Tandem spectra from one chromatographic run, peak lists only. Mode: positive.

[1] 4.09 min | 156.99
strong (>30%): 74.9381 97.0079 106.9922 115.9642 125.0026
medium (5-30%): 78.9975 92.9484 133.9746
weak (<5%): 53.9398 61.0114 72.9377 102.0916 110.0714 113.9640 114.9667 126.9555 133.9503

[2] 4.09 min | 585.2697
strong (>30%): 181.0858 195.1013 223.0961 233.0817
medium (5-30%): 89.0262 161.9092 208.0749 209.0797 247.0957 285.1479 441.6765 471.0070

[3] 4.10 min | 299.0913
strong (>30%): 103.0545 131.0491 135.0441 149.0596
medium (5-30%): 104.0577 121.0649 123.0441 132.0524 136.0472 147.0438 150.0629 151.0388 161.0598 162.0673 165.0548 177.0546 195.0807 223.0758

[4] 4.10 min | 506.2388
strong (>30%): 223.0962
medium (5-30%): 64.0124 64.0163 181.0858 208.0729 224.0992
weak (<5%): 251.0911

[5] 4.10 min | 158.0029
strong (>30%): 106.9922 125.0026
medium (5-30%): 55.9351 74.9381 78.9975 97.0079 102.0916 115.9642 117.9596 128.9508 135.9453 146.9612
weak (<5%): 76.9335 88.9689 90.9481 107.9507 114.9718 153.9558

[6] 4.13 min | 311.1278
strong (>30%): 131.0491 135.0440 143.0855 149.0596 161.0596 163.0752 171.0803 189.0907 311.1273
medium (5-30%): 98.0967 103.0545 121.0650 149.0232 161.0958 162.0673 270.0879 282.0884 283.0962

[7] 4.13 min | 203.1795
strong (>30%): 95.0859 107.0858 109.1014 147.1168 203.1793
medium (5-30%): 69.0704 81.0704 84.9602 93.0702 105.0701 119.0856 121.1013 123.1170 133.1012 161.1323 175.1476 180.9847
weak (<5%): 162.9734

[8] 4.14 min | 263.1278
strong (>30%): 69.0705 177.0546 189.0912 195.0650 207.0652 217.0860 232.1093 233.0803 263.1273
medium (5-30%): 179.0706 190.0621 203.0703 209.0810 220.9061 221.0811 231.1011 245.1182 248.1031

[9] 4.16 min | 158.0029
strong (>30%): 106.9923 125.0026
medium (5-30%): 55.9351 74.9381 78.9976 97.0080 115.9643 117.9597 128.9508 135.9453 146.9612
weak (<5%): 76.9335 88.9689 90.9481 102.0917 107.9507 133.9746 153.9560

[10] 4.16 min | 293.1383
strong (>30%): 179.0703 181.0859 205.0859 223.0965 261.1122 275.1274
medium (5-30%): 177.0910 191.0706 191.1066 209.0812 219.1013 223.1308 231.1017 235.0968 247.1335 260.1038 265.1435 293.1387

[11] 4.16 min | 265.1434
strong (>30%): 177.0910 181.0858 205.0858 223.0964 235.0965 247.1327 265.1433
medium (5-30%): 190.0623 191.0701 191.1069 193.0860 204.0783 215.1071 216.1147 217.0855 219.1016 219.1377 223.1316

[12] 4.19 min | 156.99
strong (>30%): 97.0079 106.9922 115.9642 125.0026
medium (5-30%): 74.9381 78.9975 92.9485 133.9746
weak (<5%): 53.9398 72.9377 102.0915 110.0716 113.9637 114.9658 116.9721 126.9554 130.0079 133.9502

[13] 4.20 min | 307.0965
strong (>30%): 249.0907 279.1012 307.0960
medium (5-30%): 147.0440 157.0647 185.0594 221.0959 231.0793 259.0750 261.0915 277.0857 280.1048 292.0732
weak (<5%): 132.0567 175.0389 250.0935 278.0894 289.0854

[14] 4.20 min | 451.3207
strong (>30%): 63.9512 95.0858 107.0858 109.1013 119.0856 121.1013 133.1011 135.0804 137.0959 145.1007 147.1168 149.0960 159.1166 161.1324 163.1477 171.1167 173.1323 187.1478

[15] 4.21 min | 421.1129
strong (>30%): 363.0706 373.0547 391.0656 405.0808 406.0894 421.1123
medium (5-30%): 95.0860 107.0858 109.1012 121.1011 133.1014 135.1169 147.1168 159.1164 175.1480 360.0844 388.0780 392.0699

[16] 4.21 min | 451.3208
strong (>30%): 95.0859 107.0859 109.1014 119.0857 121.1013 133.1012 135.0805 137.0961 145.1013 147.1168 149.0960 159.1169 161.1322 171.1165 173.1326 175.1484 185.1327 187.1476

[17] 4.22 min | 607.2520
strong (>30%): 607.2508
medium (5-30%): 65.0366 231.0621 243.0623 325.1403 339.1219 355.1527 531.1973 545.2138 549.2087 557.2134 559.1951 589.2399
weak (<5%): 311.1273 505.1814 517.1776 575.2243 577.2053

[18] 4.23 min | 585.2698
strong (>30%): 181.0858 223.0963 233.0805
medium (5-30%): 191.0700 193.0857 195.1016 205.0863 209.0807 211.0956 224.1000 237.1115 247.0963 285.1492 299.1271 313.1444 339.1596
weak (<5%): 219.1015 297.1479

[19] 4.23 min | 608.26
strong (>30%): 608.2544
medium (5-30%): 231.0622 243.0626 311.1249 325.1404 339.1201 355.1531 531.1985 532.2035 545.2129 546.2172 549.2090 550.2116 557.2130 559.1939 575.2233 589.2407 590.2444

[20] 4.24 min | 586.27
strong (>30%): 223.0963 233.0806
medium (5-30%): 181.0859 191.0703 193.0854 195.1015 208.0727 209.0809 211.0962 224.0993 234.0839 237.1119 247.0958 299.1260 313.1430 315.1572
weak (<5%): 205.0858 210.0840

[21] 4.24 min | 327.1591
strong (>30%): 133.0649 137.0597 151.0754 163.0753
medium (5-30%): 105.0701 131.0492 135.0805 203.1066 281.0800
weak (<5%): 91.0544 103.0545 138.0630 149.0235 171.0804 188.0832 235.1106 281.1172 282.0881

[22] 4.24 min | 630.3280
strong (>30%): 181.0859 223.0965
medium (5-30%): 193.0852 195.1014 209.0809 211.0964 233.0799 237.1116 283.1327 313.1446 315.1587 433.2013 465.2224
weak (<5%): 239.0913 247.0967 297.1477 357.1675 509.2155

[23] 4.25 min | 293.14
strong (>30%): 181.0859 223.0963
medium (5-30%): 63.9781 83.0497 165.0909 169.0861 193.0858 195.0652 205.0853 208.0726 211.0962 224.0991
weak (<5%): 55.0550 81.0703 93.0702 135.0803 191.0699 249.1120

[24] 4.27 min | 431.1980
strong (>30%): 220.0868 313.1446 431.1972
medium (5-30%): 195.0913 221.0902 237.1133 314.1473
weak (<5%): 147.1166

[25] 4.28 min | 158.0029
strong (>30%): 106.9924 125.0028
medium (5-30%): 55.9352 74.9382 78.9977 97.0081 115.9645 117.9599 128.9510 135.9455
weak (<5%): 72.9378 76.9336 88.9691 90.9482 102.0919 107.9508 133.9748 146.9617

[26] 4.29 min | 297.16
strong (>30%): 223.0969 224.1001
medium (5-30%): 67.0549 181.0862 182.0895 192.0739 194.0896 205.0864 206.0896 211.0977 212.1001 225.1021 278.1471 279.1492
weak (<5%): 85.0653 193.0869 209.0784 210.0842

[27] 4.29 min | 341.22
strong (>30%): 223.0967 224.1002 277.1434 295.1542
medium (5-30%): 175.0753 181.0862 193.0862 205.0857 211.0965 212.1002 278.1473 295.1013 296.1572
weak (<5%): 85.0654 159.0443 182.0894 209.0810 297.1118

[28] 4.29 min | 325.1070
strong (>30%): 131.0494 135.0442 157.0649 162.0677 163.0390 185.0598 231.0803 249.0911 259.0755 261.0909 277.0859 278.0575 279.1013 289.0859 292.0731 307.0963
medium (5-30%): 55.0186 147.0441

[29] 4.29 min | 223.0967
strong (>30%): 223.0965
medium (5-30%): 105.0703 135.0806 161.0599 165.0911 178.0625 181.0860 208.0731
weak (<5%): 62.0192 121.0651 123.0807 133.0650 137.0961 149.0598 151.0755 153.0912 191.0703 193.0859

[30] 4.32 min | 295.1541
strong (>30%): 223.0964
medium (5-30%): 67.0549 85.0654 181.0860 191.0704 193.0860 205.0859 209.0811 211.0965 224.1005 277.1432 295.1540
weak (<5%): 169.0860 175.0756 208.0730 221.0807 233.1177

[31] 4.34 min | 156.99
strong (>30%): 74.9381 106.9923 115.9643 125.0026
medium (5-30%): 78.9975 92.9485 97.0080 133.9747
weak (<5%): 53.9398 72.9377 110.0715 113.9638 114.9670 126.9557 133.9502

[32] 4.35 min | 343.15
strong (>30%): 240.2319 298.1193
medium (5-30%): 63.9810 165.0544 241.2351 283.0952 284.1029 297.1118 297.1481 299.1221
weak (<5%): 57.0706 63.9772 183.1744 266.1296 282.1250 315.1579 325.1438

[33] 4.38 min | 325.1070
strong (>30%): 135.0441 157.0645 162.0675 163.0387 185.0597 231.0799 249.0907 259.0751 261.0907 277.0855 278.0571 279.1013 289.0857 292.0728 307.0965
medium (5-30%): 55.0186 131.0492 147.0440

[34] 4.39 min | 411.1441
strong (>30%): 338.1146 379.1174
medium (5-30%): 323.0912 341.1382 349.0701 369.1329 380.1211
weak (<5%): 294.0877 309.1113 337.1075 339.1180 364.0938 370.1366

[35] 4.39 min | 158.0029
strong (>30%): 106.9923 125.0026
medium (5-30%): 55.9351 74.9381 78.9975 97.0080 115.9643 117.9596 128.9508 135.9454
weak (<5%): 76.9335 88.9688 90.9482 102.0916 107.9506 133.9746 146.9614 153.9559

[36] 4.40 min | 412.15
strong (>30%): 338.1145 379.1174 380.1207
medium (5-30%): 323.0911 337.1063 339.1182 341.1382 342.1413 349.0701 364.0936 369.1331 370.1363
weak (<5%): 309.1119 310.1184 324.0944 350.0737 365.0981 381.1241

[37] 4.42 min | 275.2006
strong (>30%): 55.0550 67.0549 79.0548 81.0704 91.0547 93.0703 105.0702 107.0495 107.0859 119.0858 131.0857 133.1013 147.1168 149.0961 275.2006
medium (5-30%): 109.1015 159.1169 161.1324

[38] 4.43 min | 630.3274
strong (>30%): 223.0964
medium (5-30%): 107.0859 181.0857 211.0964 224.1007 237.1120 317.1735
weak (<5%): 209.0811

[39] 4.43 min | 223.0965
strong (>30%): 223.0963
medium (5-30%): 105.0701 135.0804 151.0753 161.0596 165.0910 178.0624 181.0857 208.0729
weak (<5%): 62.0191 121.0649 123.0805 133.0652 149.0592 153.0908 169.0855 191.0698 193.0860

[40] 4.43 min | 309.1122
strong (>30%): 149.0235 251.1064 268.0727 279.1012 281.0806 281.1169 309.1117
medium (5-30%): 63.9460 135.0441 147.0441 159.0802 223.0751 223.1112 233.0965 236.0831 269.0757 282.0844 294.0870

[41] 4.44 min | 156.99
strong (>30%): 74.9381 97.0080 106.9922 115.9642 125.0026
medium (5-30%): 78.9975 92.9485 133.9746
weak (<5%): 53.9397 72.9377 110.0716 113.9639 126.9557

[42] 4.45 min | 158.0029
strong (>30%): 106.9922 125.0026
medium (5-30%): 55.9351 74.9380 78.9975 97.0079 115.9643 117.9597 128.9508 135.9453
weak (<5%): 72.9376 76.9335 90.9482 102.0917 107.9507 133.9746 146.9612 153.9557

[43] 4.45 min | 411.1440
strong (>30%): 338.1148 379.1172
medium (5-30%): 323.0913 341.1383 349.0687 351.1225 369.1331 380.1199
weak (<5%): 65.0554 336.0975 337.1056 339.1192 364.0928

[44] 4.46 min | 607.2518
strong (>30%): 231.0625 243.0635 355.1512 607.2508
medium (5-30%): 65.8825 211.0960 255.0628 259.0553 271.0935 273.1090 275.0879 297.1086 299.1241 315.1194 325.1415 341.1364 357.1302 507.1953

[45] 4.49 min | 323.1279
strong (>30%): 105.0701 133.0648 161.0597 186.0675
medium (5-30%): 115.0542 131.0490 135.0442 149.0597 169.0647 173.0961 175.0752 201.0913 233.0960 261.0912 263.1060
weak (<5%): 103.0541 141.0697 291.1003

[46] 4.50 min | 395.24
strong (>30%): 98.0968 311.1169
medium (5-30%): 182.1541
weak (<5%): 57.0705 99.1002 312.1204 335.2170

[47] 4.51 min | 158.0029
strong (>30%): 97.0080 106.9923 125.0027
medium (5-30%): 55.9351 57.0706 74.9381 78.9976 115.9643 117.9597 128.9509 135.9454
weak (<5%): 76.9336 90.9481 102.0917 107.9507 133.9745 146.9613 158.0030

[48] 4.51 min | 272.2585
strong (>30%): 58.0658 104.0710 272.2583
medium (5-30%): 57.0706 71.0861 85.1017

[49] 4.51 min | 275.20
strong (>30%): 67.0548 71.0861 91.0546 93.0703 95.0861 99.0808 105.0702 107.0496 119.0857 133.1014 145.1010 147.1169 151.1114 159.1169 161.0964 163.1114 257.1895 275.2003

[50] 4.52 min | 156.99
strong (>30%): 106.9923 115.9643 125.0027
medium (5-30%): 74.9381 78.9976 92.9485 97.0080 133.9747
weak (<5%): 53.9398 55.0550 72.9377 83.0860 110.0716 113.9638 126.9555

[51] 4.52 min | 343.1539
strong (>30%): 131.0493 135.0441 149.0597 161.0597 163.0754 175.0754 203.1067 240.2320 297.1120
medium (5-30%): 103.0545 133.0648 137.0599 143.0855 145.0648 171.0804 175.1112 177.0911 188.0831

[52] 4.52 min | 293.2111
strong (>30%): 71.0861 93.0704 99.0809 107.0495 151.1117 161.0961 163.1116 177.1275
medium (5-30%): 55.0549 64.0239 67.0549 69.0705 81.0704 83.0860 91.0546 95.0495 95.0860 133.1012

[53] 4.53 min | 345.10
strong (>30%): 281.0442 312.0626 315.0495 329.0653 330.0728 345.0966
medium (5-30%): 176.0787 284.0679 287.0547 311.0547 313.0672
weak (<5%): 135.0442 145.0648 162.0620 163.0756 175.0757 300.0623 331.0764

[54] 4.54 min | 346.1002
strong (>30%): 281.0443 287.0547 312.0626 313.0664 315.0497 329.0654 330.0719 331.0762 346.1002
medium (5-30%): 282.0476 284.0677 285.0713 288.0579 311.0544 316.0534
weak (<5%): 253.0499 300.0623 314.0695

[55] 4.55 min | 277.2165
strong (>30%): 67.0548 69.0704 79.0548 81.0704 93.0703 95.0860 107.0859 111.0808 121.1014 133.1012 135.1168 277.2159
medium (5-30%): 55.0550 83.0859 105.0702 109.1013 147.1169 149.1324

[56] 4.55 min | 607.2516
strong (>30%): 607.2510
medium (5-30%): 231.0641 243.0630 275.0882 283.0937 355.1514 521.1800 577.2071 579.2584
weak (<5%): 211.0962 271.0939 313.1044 325.1405 505.1815 517.1819 522.1803 559.1894 563.2242

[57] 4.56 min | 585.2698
strong (>30%): 181.0859 223.0964
medium (5-30%): 209.0812 237.1128 289.1422 299.1265
weak (<5%): 165.0905 191.0699 193.0856 195.1017 223.0751 224.1004 237.0760 257.1174 283.1320 285.1119 315.1584 325.1472

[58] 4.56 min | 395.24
strong (>30%): 98.0968 311.1172
medium (5-30%): 182.1540 195.0990 335.2181 395.2418
weak (<5%): 85.0652 312.1197

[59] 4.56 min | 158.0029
strong (>30%): 97.0080 106.9922 125.0026
medium (5-30%): 55.9351 74.9381 78.9976 115.9643 117.9597 128.9508 135.9454
weak (<5%): 57.0706 76.9335 90.9480 92.9484 102.0917 133.9746 146.9614 153.9561

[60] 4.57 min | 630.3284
strong (>30%): 181.0858 223.0964
medium (5-30%): 209.0802 211.0956 224.0999 237.1122 299.1278 315.1582
weak (<5%): 93.0701 119.0858 191.0703 193.0860 195.1021 208.0734 283.1335 297.1491 339.1593 425.1907

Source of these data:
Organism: Euphorbiaceae
Instrument: Q-Exactive Plus
Preparation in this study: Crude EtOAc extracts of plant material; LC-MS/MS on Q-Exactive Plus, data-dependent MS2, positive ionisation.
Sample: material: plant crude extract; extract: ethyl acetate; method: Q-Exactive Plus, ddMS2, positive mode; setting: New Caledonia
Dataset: New Caledonian Euphorbiaceae part2
